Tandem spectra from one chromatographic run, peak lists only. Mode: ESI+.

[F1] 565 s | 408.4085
393.1567: 100
391.1774: 73
391.1411: 85
389.1618: 72
375.1824: 42
375.1461: 91
373.1668: 59
361.1303: 60
347.1511: 51
345.1717: 44
333.1353: 44
332.9535: 62
331.1196: 43
204.1166: 84

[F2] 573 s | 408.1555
406.1882: 44
393.1931: 51
393.1567: 100
391.1773: 79
391.1411: 79
389.1617: 75
375.1824: 53
375.1460: 86
375.1211: 46
373.1667: 61
361.1666: 46
361.1303: 63
347.1510: 46
343.1560: 46

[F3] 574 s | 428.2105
413.1830: 46
413.1465: 58
411.1674: 79
409.1883: 49
409.1519: 99
395.1725: 100
395.1360: 68
393.1567: 85
391.1775: 55
381.1568: 45
379.1410: 47
377.1618: 43
377.1253: 52
363.1460: 50

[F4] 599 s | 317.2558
315.1797: 7
303.0473: 14
302.0439: 100
301.1452: 7
300.2553: 11
283.1193: 7
267.1242: 7
233.1187: 7
201.1133: 23
183.1026: 15
176.9697: 7
159.0357: 9

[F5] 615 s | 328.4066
312.2270: 11
311.2236: 58
310.2396: 10
176.1292: 33
164.1253: 25
159.1219: 9
158.1185: 100

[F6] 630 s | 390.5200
375.1824: 71
375.1461: 58
373.1670: 60
371.1513: 40
361.1668: 54
357.1720: 42
353.1615: 44
343.1561: 55
343.1196: 44
341.1252: 48
339.1459: 47
329.1403: 47
293.1400: 39
195.1112: 100

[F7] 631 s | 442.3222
427.1986: 21
427.1625: 22
426.3167: 22
425.3134: 100
425.1831: 34
423.2036: 17
423.1673: 23
409.1880: 25
409.1517: 28
407.1724: 26
395.1724: 18
393.1566: 20
233.1761: 29
175.1339: 48

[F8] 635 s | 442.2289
427.1989: 16
427.1625: 17
426.3168: 30
425.3135: 100
425.1832: 27
423.2040: 14
423.1677: 23
409.1881: 21
409.1518: 22
407.1726: 22
395.1362: 14
393.1567: 17
233.1762: 32
175.1340: 56

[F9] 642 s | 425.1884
411.1672: 5
409.1881: 11
409.1518: 5
407.2088: 6
407.1725: 10
393.1931: 6
393.1566: 7
391.1773: 10
391.1409: 5
389.1617: 6
377.1617: 8
375.1461: 6
359.1511: 5
288.2914: 100

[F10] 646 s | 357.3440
342.2659: 9
324.2552: 6
293.1401: 11
290.2982: 100
289.2884: 4
270.2807: 5
241.2370: 11
240.2336: 69

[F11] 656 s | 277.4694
268.2650: 4
158.0538: 6
157.0505: 100

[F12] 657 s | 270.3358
244.2650: 18
237.1136: 73
221.1186: 18
219.1029: 71
209.1186: 23
205.0872: 29
196.1060: 18
195.1028: 100
191.1078: 52
179.0714: 23
177.1285: 17
177.0921: 34
175.1128: 23
173.0970: 16

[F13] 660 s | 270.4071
241.1086: 8
238.1169: 11
237.1136: 60
219.1030: 14
209.1185: 16
205.0871: 14
196.1061: 13
195.1028: 100
193.1235: 8
191.1078: 13
177.0921: 20
171.1026: 40
167.1077: 12
149.0970: 8

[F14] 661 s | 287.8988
268.2650: 22
241.1449: 18
241.1085: 67
237.1136: 42
224.9672: 100
222.9702: 37
195.1028: 24
193.1235: 17
191.1078: 19
186.9933: 21
176.9697: 18
171.1026: 44
162.9745: 49
160.9775: 67

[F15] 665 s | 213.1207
199.0977: 10
181.0870: 35
163.0764: 13
154.0953: 7
153.0919: 100

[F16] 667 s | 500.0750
485.2044: 5
484.3589: 14
483.3555: 56
483.1891: 5
481.2095: 6
467.1938: 5
465.2144: 5
451.1624: 5
449.1831: 6
291.2183: 8
240.2337: 100
233.1761: 13
175.1339: 17
161.1194: 5

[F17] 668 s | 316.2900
316.2865: 53
283.1557: 17
269.1400: 4
256.2650: 8
252.1327: 8
251.1293: 99
240.2337: 100
237.1136: 7
233.1185: 5
219.1029: 9
209.1185: 6
175.1339: 12
158.1616: 32

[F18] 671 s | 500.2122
484.3589: 25
483.3555: 100
483.2252: 18
481.2094: 19
467.1940: 20
465.2146: 19
453.1783: 17
451.1989: 16
449.1833: 17
316.3229: 90
291.2184: 16
261.1113: 28
233.1761: 29
175.1339: 32

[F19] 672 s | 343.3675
327.1609: 7
325.1667: 7
309.1350: 6
307.1559: 6
293.1400: 13
291.1609: 5
267.1243: 9
265.1086: 6
263.1294: 5
261.1133: 6
249.1135: 6
241.2370: 16
240.2336: 100
176.9698: 6

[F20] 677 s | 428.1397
426.2057: 75
413.1831: 25
411.2036: 42
411.1674: 35
409.1881: 33
395.1723: 38
393.1931: 40
391.1776: 26
381.1567: 36
379.1776: 35
379.1409: 27
377.1618: 37
363.1824: 25
317.3263: 100

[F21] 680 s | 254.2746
200.0779: 6
199.0854: 10
198.0821: 100

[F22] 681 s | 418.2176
403.2137: 21
403.1776: 31
401.1981: 28
399.1673: 22
388.2539: 69
385.1670: 23
381.1931: 27
369.1566: 36
367.1775: 25
367.1408: 29
349.1669: 22
199.0790: 100
198.0820: 43
182.0506: 24

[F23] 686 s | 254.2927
225.1499: 6
199.0853: 6
198.0820: 100
193.1235: 5

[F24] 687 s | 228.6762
216.1324: 13
215.1291: 100
198.1218: 5
197.1184: 39
180.1111: 4
179.1077: 38
169.1233: 20
161.0971: 23
151.1127: 40

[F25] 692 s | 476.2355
476.2302: 43
461.2557: 43
461.2197: 100
461.1836: 55
459.2401: 72
459.2039: 86
457.2251: 49
457.2094: 42
445.1882: 43
443.2090: 82
443.1726: 52
439.1989: 54
429.1933: 53
425.1831: 90

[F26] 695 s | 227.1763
195.1028: 14
177.0921: 7
168.1111: 10
167.1077: 100
149.0970: 14

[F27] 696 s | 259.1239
227.1292: 4
213.1134: 15
196.1061: 7
195.1028: 43
177.0920: 9
168.1110: 6
167.1077: 100
149.0970: 7

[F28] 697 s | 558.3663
543.4044: 6
542.4009: 31
541.3977: 99
509.2048: 7
349.2605: 8
291.2184: 17
233.1761: 21
213.1135: 6
195.1028: 14
186.1427: 6
177.0921: 6
175.1339: 25
167.1077: 100
149.0970: 9

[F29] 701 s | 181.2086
176.9698: 8
164.1161: 14
163.1127: 100

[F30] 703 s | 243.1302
229.1448: 16
225.1498: 9
211.1341: 20
209.1185: 6
194.1268: 11
193.1235: 100
191.1078: 5
175.1128: 23
165.1284: 19
164.1161: 5
163.1127: 27

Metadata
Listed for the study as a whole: Synechococcus, environmental samples
Acquired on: solariX
Preparation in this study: Solid-phase extraction of DOM (PPL), LC-MS/MS in positive mode on a solariX instrument.
Material: marine dissolved organic matter extract
Method: positive mode MS2, solariX
Title: DOM Interlab-LCMS 2021- Lab 023
Tags: DOM, Interlab Study
Accession: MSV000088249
